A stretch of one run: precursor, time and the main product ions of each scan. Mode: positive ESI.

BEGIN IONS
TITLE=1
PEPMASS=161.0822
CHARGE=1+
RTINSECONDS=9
79.0294 9
80.0497 3
92.0496 12
93.0448 56
94.0396 5
94.0525 3
95.0605 20
96.0445 19
105.0700 6
107.0605 3
108.0558 7
110.0597 2
111.0553 8
119.0604 18
120.0557 97
121.0635 24
133.0646 3
133.1008 3
134.0715 20
136.0501 2
144.0556 2
161.0822 100
END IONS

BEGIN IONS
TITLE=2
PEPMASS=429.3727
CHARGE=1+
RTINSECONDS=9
81.0699 10
95.0859 13
97.1013 5
121.1014 5
126.0047 6
293.1977 6
353.6847 5
358.3760 6
360.2478 5
411.3612 12
429.3742 100
END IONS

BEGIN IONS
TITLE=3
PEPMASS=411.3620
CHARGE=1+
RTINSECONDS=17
81.0701 30
85.1012 5
95.0857 19
107.0856 6
109.1131 5
121.1006 5
135.1168 7
411.3634 100
END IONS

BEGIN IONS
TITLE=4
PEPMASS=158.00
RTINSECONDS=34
78.9973 12
84.0115 2
84.9599 4
88.9903 3
97.0077 38
100.0244 2
102.0220 8
106.9920 58
112.0064 3
120.0326 2
125.0026 100
128.0191 2
130.0167 16
134.9989 5
135.0310 2
148.0180 1
148.0277 3
153.0094 2
158.0030 2
END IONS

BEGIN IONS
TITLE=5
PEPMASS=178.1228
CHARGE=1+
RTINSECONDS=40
91.0543 11
119.0492 40
178.1227 100
END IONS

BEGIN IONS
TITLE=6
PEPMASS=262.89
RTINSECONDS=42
142.9387 40
164.9207 100
218.1181 1
245.1304 2
246.1124 1
END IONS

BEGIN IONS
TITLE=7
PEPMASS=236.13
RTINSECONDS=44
101.0252 1
113.9639 1
120.9566 3
126.0549 3
138.0554 1
140.0705 1
144.0663 1
158.0816 1
158.9039 1
172.1124 1
176.1073 1
176.9140 1
177.0548 26
180.9822 3
190.1224 1
192.1024 3
194.9250 10
198.9926 4
212.8911 4
212.9345 1
218.0820 1
218.1180 4
230.9021 1
236.1283 100
END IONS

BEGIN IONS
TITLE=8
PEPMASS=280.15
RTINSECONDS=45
89.9717 14
120.0236 100
134.0963 19
181.9700 18
194.1181 18
199.9800 64
262.1457 32
274.9054 33
END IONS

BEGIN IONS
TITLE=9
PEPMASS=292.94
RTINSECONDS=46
109.0649 29
131.0847 21
195.9579 25
220.2385 22
231.1904 23
251.9742 28
264.8760 29
274.8819 100
275.1052 37
275.1383 38
276.1289 23
END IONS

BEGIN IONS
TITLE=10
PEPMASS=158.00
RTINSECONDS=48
78.9972 12
84.9599 35
97.0077 37
102.0915 2
102.9704 6
106.9921 55
111.9686 2
112.0756 2
120.9810 1
123.9594 1
125.0026 100
130.0081 1
132.9644 4
141.9699 4
148.0189 2
158.0030 2
END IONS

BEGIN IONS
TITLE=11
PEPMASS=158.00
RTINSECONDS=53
78.9973 12
84.9599 1
97.0077 36
98.0599 1
106.9920 54
111.9685 2
112.0759 1
125.0026 100
130.0077 1
148.0187 2
158.0025 2
END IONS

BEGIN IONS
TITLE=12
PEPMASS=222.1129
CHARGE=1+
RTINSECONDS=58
82.0655 1
85.0927 1
91.0541 4
110.0597 1
119.0492 20
135.0440 6
148.0952 1
158.0812 1
162.0907 3
163.0387 5
164.8481 1
178.0859 1
178.1226 21
190.1075 2
204.1010 5
204.1383 1
222.1122 100
END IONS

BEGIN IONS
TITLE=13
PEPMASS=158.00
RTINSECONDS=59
78.9972 13
84.9599 1
97.0076 37
102.0915 2
106.9920 58
112.0758 1
125.0025 100
130.0079 1
148.0189 2
158.0031 3
END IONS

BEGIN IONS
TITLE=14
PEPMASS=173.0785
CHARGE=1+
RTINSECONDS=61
90.9031 2
99.0034 3
109.1010 1
122.0192 13
128.9510 1
131.9301 2
132.0035 5
149.9406 3
149.9779 1
150.0142 22
173.0785 100
END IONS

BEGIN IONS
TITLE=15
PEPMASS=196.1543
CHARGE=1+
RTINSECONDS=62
113.9637 3
149.9615 1
153.0167 3
154.9318 2
155.0114 40
156.9906 3
171.0265 5
172.9421 7
172.9753 2
173.0220 100
175.0013 23
178.0274 14
178.0863 2
190.9524 5
190.9846 2
193.0108 1
END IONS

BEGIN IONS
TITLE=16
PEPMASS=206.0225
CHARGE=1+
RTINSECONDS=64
155.0116 5
164.9963 1
171.0269 2
173.0220 11
175.0012 3
183.0064 100
184.9857 24
201.0172 2
206.0226 11
END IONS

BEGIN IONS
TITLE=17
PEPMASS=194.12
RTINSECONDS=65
107.0491 4
135.0440 47
141.9704 3
142.9779 1
153.0158 21
154.9955 3
170.9731 5
171.0264 46
173.0058 12
176.0318 5
176.1068 1
194.1175 100
END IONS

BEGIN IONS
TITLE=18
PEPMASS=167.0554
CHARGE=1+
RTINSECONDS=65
75.0260 1
84.9598 32
91.0574 1
102.9702 5
120.9809 1
125.9862 1
143.9968 1
149.0449 39
151.0241 12
167.0554 100
END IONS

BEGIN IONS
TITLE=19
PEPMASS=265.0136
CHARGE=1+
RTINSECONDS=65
85.0286 1
97.0280 1
115.0389 1
133.0490 1
194.9251 1
195.9591 1
209.0242 2
213.0186 1
220.0955 1
227.0347 45
229.0139 9
238.9985 17
245.0434 1
246.9932 4
247.1078 2
247.1441 1
248.9725 5
250.9523 3
257.0080 4
265.0135 100
END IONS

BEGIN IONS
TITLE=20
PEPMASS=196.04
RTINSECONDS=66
113.9636 2
136.9213 1
149.9615 1
153.0163 2
154.9319 2
155.0115 36
156.9906 3
171.0264 4
172.9421 5
173.0221 100
175.0014 22
178.0275 15
178.0861 1
190.9531 5
191.0329 2
193.0121 2
196.0380 42
END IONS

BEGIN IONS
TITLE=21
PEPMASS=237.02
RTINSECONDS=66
87.0443 3
90.9768 3
135.1172 3
136.9213 10
143.9019 3
146.0606 20
154.9317 27
172.9426 100
172.9749 3
177.9475 3
190.9530 49
190.9837 11
191.1177 4
194.9407 11
195.9582 62
203.9367 3
211.0025 4
213.0187 20
213.9224 18
213.9520 5
213.9695 37
214.0014 5
219.1134 12
227.0346 96
229.0139 88
229.0367 4
230.9933 16
237.0182 11
END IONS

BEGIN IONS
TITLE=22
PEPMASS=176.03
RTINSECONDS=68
78.9972 4
84.0447 1
84.9598 1
97.0076 11
106.9919 29
112.0754 7
125.0025 53
147.0807 1
153.0158 42
154.9949 6
158.0029 17
171.0263 100
173.0054 26
176.0318 2
END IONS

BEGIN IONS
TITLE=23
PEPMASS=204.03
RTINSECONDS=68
84.0445 1
126.0548 1
138.0548 1
144.0657 1
153.0158 5
154.9951 1
162.9998 1
171.0264 11
173.0056 4
181.0107 100
182.9899 17
204.0262 3
END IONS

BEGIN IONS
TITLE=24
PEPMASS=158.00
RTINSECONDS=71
78.9973 11
97.0076 35
102.0913 1
106.9920 53
111.9682 2
112.0757 1
125.0025 100
130.0079 1
148.0182 1
158.0031 2
END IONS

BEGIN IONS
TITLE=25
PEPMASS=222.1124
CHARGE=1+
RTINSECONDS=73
85.0510 1
91.0543 8
118.0408 1
119.0492 24
120.0805 1
135.0436 7
163.0382 8
163.0748 2
170.9832 1
176.1055 1
178.0853 2
178.1224 21
181.0098 5
204.0839 2
204.1016 6
204.1203 2
204.1381 2
222.1125 100
END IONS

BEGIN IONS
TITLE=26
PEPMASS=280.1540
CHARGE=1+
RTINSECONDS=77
87.9441 1
180.1019 1
200.9181 1
262.1085 1
262.1440 2
262.1813 1
280.1544 100
END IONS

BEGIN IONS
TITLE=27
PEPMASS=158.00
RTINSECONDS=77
78.9973 13
97.0077 38
102.0915 1
106.9920 57
111.9684 2
112.0754 2
125.0026 100
130.0080 1
148.0191 1
158.0031 2
END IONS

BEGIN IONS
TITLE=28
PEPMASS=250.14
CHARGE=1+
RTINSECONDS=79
98.0595 1
101.0598 1
118.1242 1
122.0600 1
160.1110 1
185.9272 3
203.9378 2
204.1020 2
208.9420 3
222.1131 1
226.9216 1
226.9551 7
227.0340 2
232.0970 2
232.1331 5
232.2809 1
250.1431 100
END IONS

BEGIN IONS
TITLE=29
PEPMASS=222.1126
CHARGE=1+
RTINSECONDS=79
91.0542 8
118.0414 1
119.0491 24
126.8837 1
135.0440 8
145.9075 1
156.8385 1
163.0389 10
163.0751 2
178.1227 24
190.1073 2
204.1016 7
204.1209 2
204.1391 2
222.1127 100
END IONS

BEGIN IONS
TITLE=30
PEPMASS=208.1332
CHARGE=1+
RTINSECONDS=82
84.9599 33
86.0966 1
88.0218 1
94.0638 1
102.9703 6
120.9809 1
125.9862 9
134.0596 1
143.9968 12
149.0597 1
162.0082 1
162.0908 1
174.9850 9
184.9693 37
190.0860 4
190.1226 1
208.1333 100
END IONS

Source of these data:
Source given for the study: environmental samples
Mass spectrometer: Q Exactive
Preparation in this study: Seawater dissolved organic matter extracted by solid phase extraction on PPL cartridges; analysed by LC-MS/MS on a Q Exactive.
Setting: coral reef
Material: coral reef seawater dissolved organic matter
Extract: PPL solid phase extraction
Dataset: Coral Reef DOM - HRAMP
